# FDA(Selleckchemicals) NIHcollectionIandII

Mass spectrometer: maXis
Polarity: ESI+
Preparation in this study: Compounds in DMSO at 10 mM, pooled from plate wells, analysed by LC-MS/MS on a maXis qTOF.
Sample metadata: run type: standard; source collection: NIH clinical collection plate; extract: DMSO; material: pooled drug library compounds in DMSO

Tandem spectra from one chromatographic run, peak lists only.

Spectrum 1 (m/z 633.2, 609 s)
"mz","relative abundance %"
"633.2","100"
"362.9","18"
"227.0","14"
"430.9","12"
"159.0","5"
"633.4","4"
"498.9","4"
"631.4","3"
"568.9","3"
"499.9","2"
"614.3","2"
"364.9","2"
"374.1","2"
"414.5","2"
"293.0","2"
"425.3","2"
"575.5","2"
"224.9","2"
"376.3","2"
"226.1","2"
"598.4","2"
"611.0","2"

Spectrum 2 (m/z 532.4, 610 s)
"mz","relative abundance %"
"532.4","100"
"529.4","11"
"329.2","11"
"226.9","10"
"521.4","9"
"358.3","8"
"329.3","8"
"185.2","8"
"465.2","8"
"530.8","8"
"210.1","8"
"529.9","8"
"313.2","7"
"229.0","7"
"395.2","7"
"309.2","7"
"530.4","6"

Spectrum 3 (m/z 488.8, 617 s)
"mz","relative abundance %"
"488.8","100"
"216.9","21"
"487.3","17"
"226.9","16"
"485.3","13"
"455.5","13"
"288.9","12"
"334.2","11"
"452.3","11"
"424.3","11"
"284.0","10"
"424.9","10"
"487.2","10"
"159.0","10"
"214.2","10"
"287.0","9"
"487.2","9"
"99.8","9"
"268.0","9"
"352.9","9"
"485.4","7"
"486.4","7"

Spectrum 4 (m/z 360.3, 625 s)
"mz","relative abundance %"
"360.3","100"
"227.0","20"
"159.0","11"
"184.9","7"
"141.0","7"
"358.4","5"
"58.7","5"
"298.4","5"
"360.0","5"
"91.7","5"

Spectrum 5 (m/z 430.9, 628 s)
"mz","relative abundance %"
"227.0","100"
"159.0","20"
"294.9","12"
"362.9","10"
"360.3","9"
"227.0","6"
"226.9","5"
"227.9","4"
"184.9","4"
"429.3","4"
"321.1","4"
"428.4","4"
"228.9","4"
"387.0","4"

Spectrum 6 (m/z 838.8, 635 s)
"mz","relative abundance %"
"227.0","100"
"430.9","38"
"566.9","34"
"702.9","34"
"362.9","26"
"770.9","24"
"498.9","15"
"634.9","14"
"159.0","10"
"306.9","9"
"366.9","9"
"758.3","8"
"567.9","8"
"808.6","8"
"382.9","8"
"160.8","8"
"294.9","8"
"434.9","8"
"499.0","7"
"378.9","7"
"675.8","7"
"143.0","7"

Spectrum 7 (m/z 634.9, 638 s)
"mz","relative abundance %"
"227.0","100"
"362.9","80"
"430.9","55"
"159.0","38"
"498.9","29"
"632.4","14"
"294.9","12"
"431.9","11"
"631.5","10"
"566.9","10"
"369.2","7"
"91.0","7"
"631.5","7"
"363.0","7"
"437.2","7"
"444.9","7"
"155.9","7"
"570.4","7"
"135.1","6"
"632.4","6"
"140.1","6"
"362.7","6"

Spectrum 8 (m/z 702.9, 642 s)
"mz","relative abundance %"
"227.0","100"
"430.9","89"
"159.0","64"
"498.9","31"
"566.9","26"
"362.9","14"
"702.9","12"
"678.8","12"
"58.2","11"
"360.9","10"
"365.0","10"
"264.1","10"
"377.0","9"
"417.3","9"
"128.0","9"
"235.1","9"
"273.9","9"
"294.9","9"
"216.9","9"
"243.9","9"
"611.4","9"
"64.2","8"

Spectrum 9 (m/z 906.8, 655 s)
"mz","relative abundance %"
"227.0","100"
"634.9","44"
"702.9","34"
"362.9","24"
"770.8","22"
"430.9","20"
"434.9","16"
"159.0","14"
"498.9","14"
"96.6","13"
"566.9","12"
"771.9","11"
"838.8","11"
"294.9","11"
"246.1","10"
"289.1","9"
"632.9","9"
"186.4","9"
"226.2","9"
"839.8","9"
"420.9","8"
"201.4","8"

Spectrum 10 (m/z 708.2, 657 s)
"mz","relative abundance %"
"708.2","100"
"227.0","22"
"430.9","16"
"708.5","13"
"706.5","11"
"585.8","10"
"676.9","10"
"707.9","10"
"500.9","10"
"142.9","9"
"329.2","8"
"462.8","8"
"656.4","8"
"176.0","8"
"229.0","8"
"446.1","8"
"705.5","8"
"437.9","8"
"578.9","8"
"125.3","7"
"373.1","7"
"650.8","7"

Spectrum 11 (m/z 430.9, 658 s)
"mz","relative abundance %"
"227.0","100"
"159.0","34"
"362.9","10"
"228.0","9"
"393.3","7"
"383.3","6"
"51.0","6"
"91.0","6"
"237.0","5"
"369.2","5"
"268.0","5"
"49.3","5"
"294.9","5"
"431.3","5"
"431.3","5"
"172.1","5"
"162.3","5"
"428.3","4"
"229.0","4"

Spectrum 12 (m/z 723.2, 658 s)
"mz","relative abundance %"
"723.1","100"
"228.0","8"
"583.9","8"
"447.9","6"
"515.9","6"
"430.9","6"
"392.9","6"
"227.7","6"
"135.0","5"
"352.9","5"
"449.9","5"
"721.5","5"
"159.0","5"
"227.0","5"
"495.9","5"
"510.9","5"
"362.9","4"
"500.9","4"
"264.9","4"
"266.0","4"
"451.3","4"
"257.0","4"

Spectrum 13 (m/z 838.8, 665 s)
"mz","relative abundance %"
"227.0","100"
"566.9","47"
"702.9","44"
"634.9","32"
"430.9","30"
"159.0","27"
"362.9","26"
"770.9","21"
"498.9","17"
"228.0","16"
"771.8","10"
"294.9","9"
"437.3","8"
"567.9","8"
"147.1","8"
"838.6","7"
"160.8","6"
"431.9","6"
"320.9","6"
"703.5","6"
"786.1","6"
"303.9","6"

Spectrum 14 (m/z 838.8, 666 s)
"mz","relative abundance %"
"227.0","100"
"702.9","58"
"566.9","42"
"634.9","28"
"159.0","20"
"362.9","18"
"430.9","16"
"498.9","13"
"635.9","11"
"838.8","10"
"568.9","10"
"770.8","9"
"228.0","9"
"839.0","9"
"838.6","8"
"294.9","8"
"499.9","8"
"305.9","7"
"771.9","7"
"216.9","7"
"99.6","7"
"837.1","7"

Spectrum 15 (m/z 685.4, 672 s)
"mz","relative abundance %"
"685.4","100"
"227.0","15"
"362.9","9"
"601.2","6"
"362.9","6"
"99.2","6"
"514.9","5"
"378.9","4"
"685.7","4"
"351.1","4"
"605.9","4"
"566.9","4"
"681.0","4"
"152.0","4"
"412.9","4"
"159.0","4"
"141.0","4"
"285.1","4"
"352.9","4"
"505.0","3"
"418.8","3"
"608.9","3"

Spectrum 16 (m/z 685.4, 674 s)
"mz","relative abundance %"
"685.4","100"
"226.9","13"
"664.5","6"
"394.9","5"
"379.4","5"
"294.9","5"
"683.7","5"
"685.6","5"
"201.0","5"
"620.5","5"
"242.9","4"
"683.4","4"
"577.0","4"

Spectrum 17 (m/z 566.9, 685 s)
"mz","relative abundance %"
"227.0","100"
"362.9","94"
"430.9","88"
"159.0","38"
"294.9","16"
"431.9","16"
"363.9","10"
"229.0","9"
"228.0","9"
"498.9","9"
"295.9","8"
"566.9","7"
"88.6","6"
"298.0","6"
"533.4","6"
"226.8","5"
"346.7","5"
"188.2","5"
"533.9","5"
"230.9","5"
"403.4","5"
"563.9","5"

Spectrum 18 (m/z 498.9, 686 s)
"mz","relative abundance %"
"227.0","100"
"362.9","35"
"159.0","30"
"228.0","13"
"175.8","12"
"160.0","10"
"363.9","10"
"496.5","10"
"496.3","9"
"294.9","9"
"318.9","8"
"218.1","8"
"364.9","8"
"430.9","7"
"497.3","7"
"498.8","7"
"414.0","7"
"458.1","7"
"495.6","7"
"496.6","7"
"388.8","7"
"228.9","6"

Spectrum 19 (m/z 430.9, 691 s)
"mz","relative abundance %"
"227.0","100"
"159.0","16"
"362.9","13"
"228.0","9"
"294.9","8"
"431.3","5"
"229.0","5"
"134.1","4"

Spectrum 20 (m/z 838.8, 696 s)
"mz","relative abundance %"
"227.0","100"
"430.9","66"
"566.9","45"
"702.9","38"
"362.9","32"
"498.9","25"
"770.8","19"
"703.9","15"
"159.0","15"
"634.9","14"
"294.9","10"
"393.3","9"
"838.8","8"
"431.9","8"
"838.6","7"
"469.3","6"
"146.2","6"
"773.9","6"
"160.0","5"
"345.5","5"
"373.4","5"
"704.9","5"

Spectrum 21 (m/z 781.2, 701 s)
"mz","relative abundance %"
"781.2","100"
"227.0","42"
"362.9","27"
"779.5","21"
"159.0","18"
"430.9","12"
"312.9","10"
"781.5","10"
"243.9","9"
"187.0","9"
"745.9","9"
"745.9","9"
"769.8","9"
"235.1","8"
"335.1","8"
"777.6","8"
"702.9","8"
"304.0","8"
"779.6","8"
"397.3","7"
"655.7","7"
"514.8","7"

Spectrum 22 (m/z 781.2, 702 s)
"mz","relative abundance %"
"781.2","100"
"227.0","15"
"159.0","5"
"779.5","4"
"228.0","3"
"430.9","3"
"651.9","3"
"707.4","2"
"149.0","2"
"516.4","2"
"692.8","2"
"781.5","2"
"769.5","2"
"583.4","2"
"294.9","2"
"311.9","2"
"336.9","2"
"429.1","2"
"777.0","2"
"405.9","2"
"448.1","2"
"364.9","2"

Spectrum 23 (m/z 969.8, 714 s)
"mz","relative abundance %"
"227.0","100"
"430.9","46"
"294.9","33"
"362.9","28"
"770.8","14"
"702.9","13"
"838.8","13"
"159.0","13"
"906.8","13"
"907.8","11"
"969.7","11"
"422.9","10"
"60.4","9"
"634.9","9"
"727.9","9"
"245.0","9"
"415.0","9"
"901.9","9"
"432.9","9"
"365.9","8"
"872.8","8"
"200.9","8"

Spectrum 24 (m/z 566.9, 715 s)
"mz","relative abundance %"
"227.0","100"
"362.9","60"
"430.9","46"
"159.0","25"
"294.9","22"
"498.9","9"
"228.0","8"
"364.9","4"
"236.1","4"
"66.7","4"
"240.9","4"

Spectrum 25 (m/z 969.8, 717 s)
"mz","relative abundance %"
"430.9","100"
"227.0","55"
"362.9","35"
"838.9","21"
"906.8","18"
"498.9","16"
"702.9","14"
"566.9","13"
"884.1","12"
"945.8","11"
"937.3","11"
"311.1","10"
"499.9","10"
"770.8","10"
"900.7","10"
"228.9","9"
"965.6","9"
"902.8","9"
"431.9","9"
"967.8","9"
"634.9","8"
"761.8","8"

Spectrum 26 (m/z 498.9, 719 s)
"mz","relative abundance %"
"227.0","100"
"362.9","21"
"228.0","12"
"159.0","11"
"430.9","8"
"160.0","8"
"226.8","6"
"294.9","5"
"277.2","5"
"497.3","5"
"229.0","5"
"329.3","5"
"496.3","4"
"80.8","4"
"388.0","4"
"495.6","4"
"464.5","4"

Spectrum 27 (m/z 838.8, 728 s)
"mz","relative abundance %"
"227.0","100"
"566.9","59"
"430.9","49"
"702.9","39"
"362.9","34"
"634.9","27"
"159.0","21"
"567.9","21"
"294.9","17"
"770.9","15"
"703.9","12"
"771.9","10"
"498.9","9"
"636.9","9"
"431.9","9"
"838.9","9"
"704.9","8"
"157.0","8"
"228.0","8"
"568.9","8"
"836.5","7"
"226.9","6"

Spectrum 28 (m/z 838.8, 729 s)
"mz","relative abundance %"
"227.0","100"
"566.9","34"
"702.9","31"
"634.9","25"
"159.0","22"
"430.9","19"
"362.9","18"
"770.8","16"
"294.9","13"
"703.9","10"
"635.9","6"
"498.9","6"
"568.9","6"
"229.0","6"
"228.0","5"
"704.9","5"
"431.9","5"
"771.9","5"
"567.9","5"
"126.4","4"
"257.0","4"

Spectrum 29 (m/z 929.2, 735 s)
"mz","relative abundance %"
"929.2","100"
"227.0","22"
"352.9","13"
"242.9","8"
"263.2","8"
"513.0","8"
"430.9","8"
"356.1","8"
"371.1","8"
"431.9","8"
"510.1","8"
"853.8","7"
"209.0","7"
"245.9","7"
"472.9","7"
"793.1","7"
"634.9","7"
"927.2","7"
"263.1","7"
"458.4","7"
"451.2","7"
"608.9","7"

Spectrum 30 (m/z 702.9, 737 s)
"mz","relative abundance %"
"430.9","100"
"227.0","96"
"159.0","40"
"362.9","37"
"498.9","20"
"566.9","20"
"702.9","18"
"363.9","10"
"228.0","9"
"431.9","8"
"634.9","8"
"567.6","6"
"567.9","6"
"432.9","6"
"296.0","6"
"60.7","6"
"362.8","6"
"699.0","5"
"231.1","5"
"61.4","5"
"108.3","5"
"640.5","5"
